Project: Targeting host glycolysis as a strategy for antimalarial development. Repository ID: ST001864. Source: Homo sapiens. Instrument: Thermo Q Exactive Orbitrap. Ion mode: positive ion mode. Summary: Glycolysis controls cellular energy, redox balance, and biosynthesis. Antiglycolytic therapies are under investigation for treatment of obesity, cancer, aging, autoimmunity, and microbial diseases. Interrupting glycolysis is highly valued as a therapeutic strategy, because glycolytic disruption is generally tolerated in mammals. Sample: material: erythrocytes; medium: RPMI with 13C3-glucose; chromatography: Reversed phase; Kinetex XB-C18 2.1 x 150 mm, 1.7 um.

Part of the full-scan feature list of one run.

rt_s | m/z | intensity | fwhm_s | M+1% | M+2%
61 | 234.961 | 1.7e5 | 3 | - | -
61 | 293.971 | 1.6e5 | 3 | - | -
61 | 92.542 | 1.6e5 | 6 | - | -
61 | 257.977 | 1.6e5 | 3 | - | -
61 | 245.995 | 1.5e5 | 3 | - | -
61 | 103.051 | 1.3e5 | 7 | - | -
61 | 92.043 | 1.2e5 | 5 | - | -
61 | 134.996 | 1.1e5 | 4 | - | -
62 | 157.170 | 2.4e5 | 5 | - | -
62 | 234.145 | 1.5e5 | 3 | - | -
63 | 171.099 | 1.8e5 | 10 | - | -
63 | 204.220 | 1.4e5 | 3 | - | -
63 | 418.873 | 1.9e5 | 4 | - | -
63 | 502.835 | 1.7e5 | 3 | - | -
63 | 284.934 | 1.7e5 | 3 | - | -
63 | 223.054 | 1.4e5 | 3 | - | -
63 | 161.129 | 8.8e4 | 4 | - | -
64 | 318.937 | 2.9e5 | 4 | - | -
64 | 402.899 | 2.1e5 | 3 | - | -
64 | 350.885 | 1.8e5 | 3 | - | -
64 | 486.860 | 1.8e5 | 3 | - | -
64 | 470.886 | 1.3e5 | 3 | - | -
64 | 570.822 | 1.1e5 | 3 | - | -
65 | 220.931 | 2.6e5 | 4 | - | -
65 | 424.893 | 2.6e5 | 3 | - | -
65 | 576.842 | 1.6e5 | 3 | - | -
65 | 245.079 | 2.5e5 | 8 | - | -
65 | 760.739 | 2.3e5 | 3 | - | -
65 | 542.800 | 2.2e5 | 3 | - | -
65 | 177.061 | 2.2e5 | 5 | - | -
65 | 844.700 | 2.1e5 | 3 | - | -
65 | 660.804 | 2.1e5 | 3 | - | -
65 | 694.749 | 2.0e5 | 3 | - | -
65 | 744.765 | 1.8e5 | 3 | - | -
65 | 710.724 | 1.8e5 | 3 | - | -
65 | 526.826 | 1.7e5 | 3 | - | -
65 | 610.788 | 1.7e5 | 3 | - | -
65 | 828.726 | 1.7e5 | 3 | - | -
65 | 406.825 | 1.6e5 | 3 | - | -
65 | 678.774 | 1.4e5 | 3 | - | -
65 | 812.752 | 1.3e5 | 3 | - | -
65 | 594.813 | 1.3e5 | 3 | - | -
65 | 324.862 | 1.2e5 | 3 | - | -
65 | 191.077 | 1.2e5 | 3 | - | -
65 | 762.736 | 1.2e5 | 3 | - | -
65 | 129.052 | 1.0e5 | 6 | - | -
65 | 106.027 | 8.7e4 | 3 | - | -
66 | 776.713 | 2.6e5 | 3 | - | -
66 | 708.726 | 2.6e5 | 3 | - | -
66 | 336.844 | 2.5e5 | 4 | - | -
66 | 344.984 | 2.4e5 | 5 | - | -
66 | 640.738 | 2.3e5 | 3 | - | -
66 | 288.165 | 2.2e5 | 8 | - | -
66 | 138.032 | 1.9e5 | 6 | - | -
66 | 626.762 | 1.8e5 | 3 | - | -
66 | 112.087 | 1.8e5 | 8 | - | -
66 | 490.787 | 1.8e5 | 3 | - | -
66 | 446.888 | 1.7e5 | 4 | - | -
66 | 255.063 | 1.7e5 | 8 | - | -
66 | 558.775 | 1.6e5 | 3 | - | -
66 | 860.674 | 1.5e5 | 3 | - | -
66 | 298.187 | 1.4e5 | 3 | - | -
66 | 792.687 | 1.4e5 | 3 | - | -
66 | 483.076 | 1.2e5 | 4 | - | -
66 | 79.991 | 1.1e5 | 5 | - | -
66 | 289.141 | 1.0e5 | 4 | - | -
67 | 231.099 | 1.7e5 | 6 | - | -
67 | 834.745 | 1.3e5 | 3 | - | -
67 | 169.095 | 1.2e5 | 5 | - | -
67 | 850.719 | 3.0e5 | 4 | - | -
67 | 530.849 | 3.0e5 | 5 | - | -
67 | 898.642 | 2.8e5 | 3 | - | -
67 | 784.732 | 2.6e5 | 4 | - | -
67 | 360.957 | 2.6e5 | 4 | - | -
67 | 171.053 | 2.3e5 | 6 | - | -
67 | 781.686 | 2.2e5 | 3 | - | -
67 | 548.821 | 2.0e5 | 4 | - | -
67 | 682.798 | 1.9e5 | 5 | - | -
67 | 818.678 | 1.7e5 | 3 | - | -
67 | 788.674 | 1.7e5 | 3 | - | -
67 | 738.706 | 1.6e5 | 3 | - | -
67 | 772.700 | 1.4e5 | 3 | - | -
67 | 276.996 | 1.2e5 | 3 | - | -
67 | 201.089 | 8.8e4 | 4 | - | -
68 | 430.818 | 2.8e5 | 3 | - | -
68 | 396.872 | 2.8e5 | 4 | - | -
68 | 868.693 | 2.7e5 | 3 | - | -
68 | 328.885 | 2.6e5 | 4 | - | -
68 | 750.690 | 2.5e5 | 3 | - | -
68 | 766.664 | 2.4e5 | 3 | - | -
68 | 546.728 | 2.4e5 | 3 | - | -
68 | 862.603 | 2.4e5 | 3 | - | -
68 | 666.729 | 2.3e5 | 3 | - | -
68 | 614.715 | 2.3e5 | 3 | - | -
68 | 598.741 | 2.3e5 | 3 | - | -
68 | 682.703 | 2.2e5 | 3 | - | -
68 | 700.770 | 2.1e5 | 3 | - | -
68 | 153.100 | 2.0e5 | 5 | - | -
68 | 834.653 | 2.0e5 | 3 | - | -
68 | 582.767 | 2.0e5 | 3 | - | -
68 | 789.674 | 1.9e5 | 3 | - | -
68 | 362.830 | 1.9e5 | 3 | - | -
68 | 734.716 | 1.8e5 | 3 | - | -
68 | 823.667 | 1.7e5 | 3 | - | -
68 | 739.705 | 1.7e5 | 3 | - | -
68 | 108.949 | 1.7e5 | 4 | - | -
68 | 66.082 | 1.7e5 | 3 | - | -
68 | 73.636 | 1.4e5 | 3 | - | -
68 | 201.016 | 1.4e5 | 4 | - | -
68 | 376.932 | 1.3e5 | 3 | - | -
68 | 464.859 | 1.2e5 | 4 | - | -
68 | 188.052 | 1.2e5 | 3 | - | -
68 | 185.042 | 1.2e5 | 4 | - | -
68 | 616.809 | 9.3e4 | 3 | - | -
68 | 249.052 | 2.5e5 | 6 | - | -
68 | 245.115 | 2.5e5 | 11 | - | -
68 | 197.101 | 2.4e5 | 5 | - | -
68 | 325.177 | 2.3e5 | 6 | - | -
68 | 429.240 | 1.8e5 | 6 | - | -
68 | 199.048 | 1.6e5 | 5 | - | -
68 | 194.033 | 1.6e5 | 5 | - | -
68 | 187.073 | 1.5e5 | 6 | - | -
68 | 229.120 | 1.5e5 | 5 | - | -
69 | 165.967 | 2.7e5 | 3 | - | -
69 | 237.146 | 1.7e5 | 8 | - | -
71 | 173.129 | 2.9e5 | 3 | - | -
71 | 136.022 | 2.7e5 | 3 | - | -
71 | 128.071 | 2.5e5 | 4 | - | -
72 | 87.093 | 2.8e5 | 3 | - | -
73 | 731.684 | 1.8e5 | 3 | - | -
75 | 226.030 | 1.8e5 | 10 | - | -
76 | 158.513 | 2.1e5 | 9 | - | -
77 | 176.989 | 2.9e5 | 6 | - | -
77 | 241.991 | 1.5e5 | 4 | - | -
78 | 254.600 | 2.0e5 | 5 | - | -
78 | 221.077 | 2.4e5 | 4 | - | -
78 | 418.060 | 2.2e5 | 6 | - | -
78 | 297.963 | 2.1e5 | 14 | - | -
78 | 344.066 | 2.1e5 | 4 | - | -
80 | 250.005 | 2.3e5 | 6 | - | -
80 | 147.487 | 2.2e5 | 5 | - | -
80 | 139.017 | 1.8e5 | 4 | - | -
80 | 221.005 | 1.7e5 | 13 | - | -
80 | 160.031 | 1.0e5 | 9 | - | -
80 | 279.993 | 2.1e5 | 6 | - | -
81 | 351.940 | 1.4e5 | 9 | - | -
81 | 190.499 | 1.2e5 | 4 | - | -
82 | 191.066 | 2.1e5 | 9 | - | -
82 | 149.954 | 1.6e5 | 8 | - | -
82 | 166.967 | 1.5e5 | 9 | - | -
82 | 262.952 | 1.5e5 | 6 | - | -
83 | 275.951 | 2.8e5 | 6 | - | -
83 | 155.955 | 1.9e5 | 8 | - | -
83 | 291.929 | 1.8e5 | 4 | - | -
83 | 175.983 | 1.5e5 | 6 | - | -
83 | 250.990 | 1.3e5 | 3 | - | -
83 | 127.494 | 1.9e5 | 6 | - | -
85 | 152.967 | 1.3e5 | 4 | - | -
85 | 183.995 | 2.7e5 | 8 | - | -
85 | 65.002 | 2.6e5 | 13 | - | -
85 | 169.977 | 1.2e5 | 5 | - | -
86 | 106.982 | 2.8e5 | 4 | - | -
86 | 299.962 | 2.7e5 | 7 | - | -
86 | 80.050 | 2.6e5 | 4 | - | -
86 | 168.917 | 2.6e5 | 4 | - | -
86 | 115.964 | 2.4e5 | 4 | - | -
86 | 391.040 | 1.6e5 | 4 | - | -
86 | 179.954 | 1.6e5 | 5 | - | -
86 | 157.083 | 1.5e5 | 5 | - | -
86 | 143.959 | 1.5e5 | 3 | - | -
86 | 214.970 | 1.4e5 | 5 | - | -
86 | 176.510 | 1.3e5 | 6 | - | -
86 | 241.973 | 1.3e5 | 3 | - | -
86 | 232.961 | 1.3e5 | 4 | - | -
86 | 271.983 | 1.2e5 | 4 | - | -
87 | 149.961 | 2.5e5 | 5 | - | -
87 | 313.026 | 1.6e5 | 4 | - | -
87 | 120.066 | 2.1e5 | 4 | - | -
87 | 166.946 | 1.5e5 | 3 | - | -
87 | 323.944 | 1.5e5 | 4 | - | -
88 | 152.074 | 2.2e5 | 20 | - | -
88 | 213.958 | 1.4e5 | 5 | - | -
88 | 212.934 | 2.8e5 | 5 | - | -
90 | 292.959 | 1.1e5 | 7 | - | -
90 | 257.978 | 2.7e5 | 3 | - | -
90 | 301.141 | 1.5e5 | 19 | - | -
90 | 353.929 | 1.4e5 | 3 | - | -
90 | 299.962 | 1.4e5 | 6 | - | -
90 | 327.882 | 1.3e5 | 5 | - | -
92 | 79.502 | 2.1e5 | 15 | - | -
92 | 275.915 | 9.0e4 | 7 | - | -
92 | 79.049 | 2.9e5 | 8 | - | -
92 | 79.000 | 2.7e5 | 6 | - | -
92 | 225.939 | 1.1e5 | 7 | - | -
92 | 230.917 | 7.0e4 | 4 | - | -
93 | 238.092 | 2.5e5 | 4 | - | -
93 | 239.975 | 1.1e5 | 9 | - | -
93 | 235.169 | 7.0e4 | 8 | - | -
94 | 171.076 | 6.6e4 | 5 | - | -
94 | 204.000 | 3.0e5 | 10 | - | -
94 | 117.006 | 2.6e5 | 3 | - | -
94 | 122.060 | 2.1e5 | 7 | - | -
94 | 197.945 | 2.0e5 | 18 | - | -
94 | 127.494 | 1.9e5 | 4 | - | -
94 | 221.948 | 1.5e5 | 8 | - | -
94 | 176.975 | 1.0e5 | 8 | - | -
94 | 173.078 | 8.1e4 | 10 | - | -
94 | 245.078 | 5.8e4 | 7 | - | -
95 | 176.951 | 1.5e5 | 8 | - | -
95 | 200.173 | 1.4e5 | 8 | - | -
96 | 65.002 | 1.1e5 | 4 | - | -
96 | 233.078 | 1.1e5 | 8 | - | -
96 | 217.957 | 5.8e4 | 6 | - | -
96 | 371.315 | 4.2e4 | 4 | - | -
97 | 117.006 | 3.0e5 | 3 | - | -
97 | 85.029 | 2.1e5 | 4 | - | -
97 | 239.162 | 1.3e5 | 9 | - | -
97 | 217.159 | 6.9e4 | 4 | - | -
97 | 171.149 | 6.5e4 | 9 | - | -
97 | 221.154 | 5.2e4 | 4 | - | -
97 | 118.006 | 2.2e5 | 10 | - | -
97 | 183.085 | 1.8e5 | 9 | - | -
97 | 119.082 | 1.3e5 | 6 | - | -
97 | 107.050 | 1.3e5 | 9 | - | -
97 | 133.065 | 1.1e5 | 8 | - | -
97 | 241.884 | 6.9e4 | 4 | - | -
97 | 179.949 | 4.6e4 | 4 | - | -
98 | 72.938 | 1.7e5 | 8 | - | -
98 | 210.933 | 5.9e4 | 4 | - | -
98 | 146.118 | 5.0e4 | 4 | - | -
99 | 193.930 | 1.8e5 | 4 | - | -
99 | 78.014 | 1.8e5 | 16 | - | -
99 | 223.968 | 1.4e5 | 15 | - | -
99 | 117.935 | 1.4e5 | 6 | - | -
99 | 159.965 | 1.3e5 | 5 | - | -
99 | 157.974 | 1.2e5 | 4 | - | -
99 | 180.942 | 1.1e5 | 9 | - | -
99 | 227.164 | 1.0e5 | 6 | - | -
99 | 251.201 | 9.7e4 | 12 | - | -
99 | 149.020 | 6.5e4 | 11 | - | -
99 | 303.058 | 5.5e4 | 3 | - | -
99 | 278.080 | 2.9e5 | 6 | - | -
99 | 147.044 | 2.2e5 | 15 | - | -
99 | 163.940 | 2.2e5 | 3 | - | -
99 | 303.883 | 1.6e5 | 4 | - | -
99 | 205.097 | 1.5e5 | 25 | - | -
99 | 153.956 | 1.4e5 | 9 | - | -
99 | 125.964 | 8.8e4 | 4 | - | -
99 | 275.888 | 6.3e4 | 8 | - | -
100 | 173.523 | 2.6e5 | 10 | - | -
100 | 139.963 | 1.8e5 | 6 | - | -
100 | 89.941 | 1.4e5 | 4 | - | -
100 | 214.090 | 1.2e5 | 6 | - | -
100 | 287.162 | 9.1e4 | 6 | - | -
101 | 364.010 | 2.0e5 | 4 | - | -
101 | 350.101 | 1.7e5 | 13 | - | -
102 | 340.081 | 2.6e5 | 5 | - | -
102 | 142.032 | 2.6e5 | 4 | - | -
102 | 205.987 | 2.4e5 | 6 | - | -
102 | 207.967 | 2.3e5 | 7 | - | -
102 | 219.018 | 2.2e5 | 3 | - | -
102 | 324.413 | 2.1e5 | 3 | - | -
102 | 128.986 | 2.0e5 | 4 | - | -
102 | 76.022 | 2.0e5 | 6 | - | -
102 | 116.017 | 1.9e5 | 3 | - | -
102 | 653.122 | 1.8e5 | 3 | - | -
102 | 190.964 | 1.7e5 | 8 | - | -
102 | 170.012 | 1.7e5 | 4 | - | -
102 | 189.956 | 1.6e5 | 7 | - | -
102 | 210.116 | 1.6e5 | 15 | - | -
102 | 225.010 | 1.6e5 | 6 | - | -
102 | 424.052 | 1.5e5 | 4 | - | -
102 | 152.002 | 1.4e5 | 3 | - | -
102 | 222.112 | 1.3e5 | 12 | - | -
102 | 671.093 | 1.3e5 | 3 | - | -
102 | 188.023 | 1.2e5 | 6 | - | -
102 | 193.002 | 1.2e5 | 3 | - | -
102 | 146.996 | 1.2e5 | 3 | - | -
102 | 137.079 | 6.9e4 | 4 | - | -
102 | 134.979 | 6.7e4 | 4 | - | -
102 | 137.071 | 5.0e4 | 4 | - | -
102 | 229.012 | 2.6e5 | 4 | - | -
102 | 151.977 | 1.6e5 | 4 | - | -
102 | 207.000 | 1.3e5 | 3 | - | -
102 | 113.009 | 1.1e5 | 4 | - | -
103 | 311.996 | 2.4e5 | 4 | - | -
104 | 275.008 | 2.4e5 | 4 | - | -
104 | 122.060 | 2.3e5 | 10 | - | -
104 | 165.938 | 2.2e5 | 4 | - | -
104 | 168.077 | 1.1e5 | 9 | - | -
104 | 664.116 | 2.6e5 | 6 | - | -
104 | 202.988 | 1.8e5 | 6 | - | -
104 | 132.097 | 1.3e5 | 13 | - | -
104 | 176.951 | 1.0e5 | 13 | - | -
105 | 185.985 | 2.2e5 | 9 | - | -
105 | 79.050 | 7.7e4 | 5 | - | -
106 | 229.155 | 2.2e5 | 21 | - | -
106 | 79.054 | 9.3e4 | 6 | - | -
106 | 72.938 | 2.0e5 | 5 | - | -
106 | 179.972 | 1.1e5 | 6 | - | -
106 | 97.995 | 1.0e5 | 5 | - | -
106 | 209.964 | 9.3e4 | 32 | - | -
106 | 333.064 | 8.8e4 | 4 | - | -
107 | 197.944 | 9.9e4 | 5 | - | -
107 | 158.986 | 9.5e4 | 8 | - | -
107 | 78.995 | 9.0e4 | 6 | - | -
108 | 203.931 | 1.1e5 | 13 | - | -
108 | 76.999 | 9.8e4 | 9 | - | -
108 | 259.894 | 7.4e4 | 4 | - | -
108 | 119.090 | 7.4e4 | 5 | - | -
109 | 128.514 | 1.7e5 | 24 | - | -
109 | 470.144 | 1.4e5 | 6 | - | -
109 | 77.071 | 1.2e5 | 30 | - | -
109 | 119.050 | 9.2e4 | 3 | - | -
109 | 192.159 | 8.4e4 | 9 | - | -
109 | 211.941 | 7.6e4 | 7 | - | -
109 | 223.988 | 7.1e4 | 13 | - | -
109 | 109.522 | 7.0e4 | 7 | - | -
109 | 173.081 | 6.8e4 | 8 | - | -
109 | 122.060 | 2.1e5 | 3 | - | -
109 | 150.063 | 8.8e4 | 9 | - | -
109 | 248.147 | 8.6e4 | 13 | - | -
109 | 156.102 | 6.5e4 | 5 | - | -
110 | 189.127 | 7.7e4 | 4 | - | -
110 | 73.048 | 5.8e4 | 4 | - | -
111 | 124.076 | 9.1e4 | 10 | - | -
111 | 177.127 | 8.2e4 | 17 | - | -
111 | 120.528 | 2.4e5 | 26 | - | -
111 | 79.041 | 1.9e5 | 10 | - | -
111 | 79.003 | 1.2e5 | 4 | - | -
111 | 119.004 | 8.9e4 | 9 | - | -
112 | 100.012 | 7.8e4 | 4 | - | -
112 | 99.092 | 7.7e4 | 11 | - | -
112 | 138.066 | 7.6e4 | 7 | - | -
113 | 128.971 | 1.3e5 | 71 | - | -
113 | 207.159 | 8.5e4 | 5 | - | -
113 | 122.060 | 2.0e5 | 3 | - | -
113 | 154.967 | 1.6e5 | 72 | - | -
113 | 162.949 | 1.4e5 | 38 | - | -
113 | 133.065 | 1.0e5 | 15 | - | -
113 | 173.078 | 9.1e4 | 26 | - | -
113 | 171.102 | 8.6e4 | 15 | - | -
113 | 171.076 | 8.2e4 | 9 | - | -
113 | 151.075 | 7.4e4 | 7 | - | -
113 | 108.045 | 6.5e4 | 4 | - | -
114 | 201.976 | 7.4e4 | 8 | - | -
115 | 156.991 | 2.4e5 | 75 | - | -
115 | 98.014 | 1.6e5 | 53 | - | -
115 | 292.102 | 1.1e5 | 8 | - | -
115 | 227.983 | 1.0e5 | 64 | - | -
115 | 79.035 | 1.0e5 | 19 | - | -
115 | 96.962 | 7.1e4 | 6 | - | -
116 | 79.042 | 1.6e5 | 22 | - | -
116 | 99.014 | 9.6e4 | 5 | - | -
116 | 122.060 | 2.3e5 | 6 | - | -
116 | 236.975 | 1.5e5 | 28 | - | -
116 | 102.128 | 8.9e4 | 17 | - | -
116 | 118.050 | 8.7e4 | 10 | - | -
116 | 149.117 | 8.5e4 | 27 | - | -
116 | 197.944 | 8.5e4 | 7 | - | -
116 | 139.087 | 7.5e4 | 11 | - | -
116 | 111.092 | 6.9e4 | 12 | - | -
117 | 317.115 | 9.5e4 | 4 | - | -
117 | 181.086 | 6.3e4 | 8 | - | -
118 | 181.988 | 1.1e5 | 64 | - | -
118 | 151.075 | 6.8e4 | 4 | - | -
118 | 114.967 | 1.6e5 | 38 | - | -
118 | 110.105 | 7.0e4 | 6 | - | -
118 | 204.087 | 6.9e4 | 6 | - | -
119 | 344.091 | 1.2e5 | 5 | - | -
119 | 99.014 | 1.1e5 | 8 | - | -
119 | 165.091 | 8.6e4 | 24 | - | -
120 | 88.005 | 1.0e5 | 69 | - | -
120 | 121.967 | 8.6e4 | 10 | - | -
120 | 234.957 | 7.7e4 | 4 | - | -
120 | 171.113 | 6.5e4 | 9 | - | -
120 | 167.070 | 8.2e4 | 13 | - | -
120 | 173.081 | 8.1e4 | 5 | - | -
120 | 139.039 | 7.5e4 | 6 | - | -
120 | 104.043 | 7.0e4 | 10 | - | -
121 | 314.084 | 1.1e5 | 14 | - | -
121 | 261.110 | 7.6e4 | 5 | - | -
121 | 167.082 | 6.9e4 | 10 | - | -
121 | 91.028 | 1.5e5 | 68 | - | -
121 | 150.014 | 6.7e4 | 6 | - | -
121 | 103.000 | 6.6e4 | 6 | - | -
123 | 100.012 | 8.5e4 | 10 | - | -
123 | 176.038 | 1.9e5 | 4 | - | -
123 | 185.117 | 8.7e4 | 9 | - | -
123 | 234.097 | 6.9e4 | 6 | - | -
124 | 164.079 | 6.8e4 | 6 | - | -
125 | 122.060 | 2.3e5 | 6 | - | -
125 | 256.082 | 1.2e5 | 14 | - | -
125 | 121.967 | 8.3e4 | 14 | - | -
125 | 322.107 | 1.8e5 | 5 | - | -
125 | 112.967 | 1.8e5 | 73 | - | -
125 | 79.038 | 1.3e5 | 8 | - | -
125 | 238.071 | 1.2e5 | 11 | - | -
125 | 101.509 | 1.0e5 | 69 | - | -
125 | 217.003 | 8.8e4 | 43 | - | -
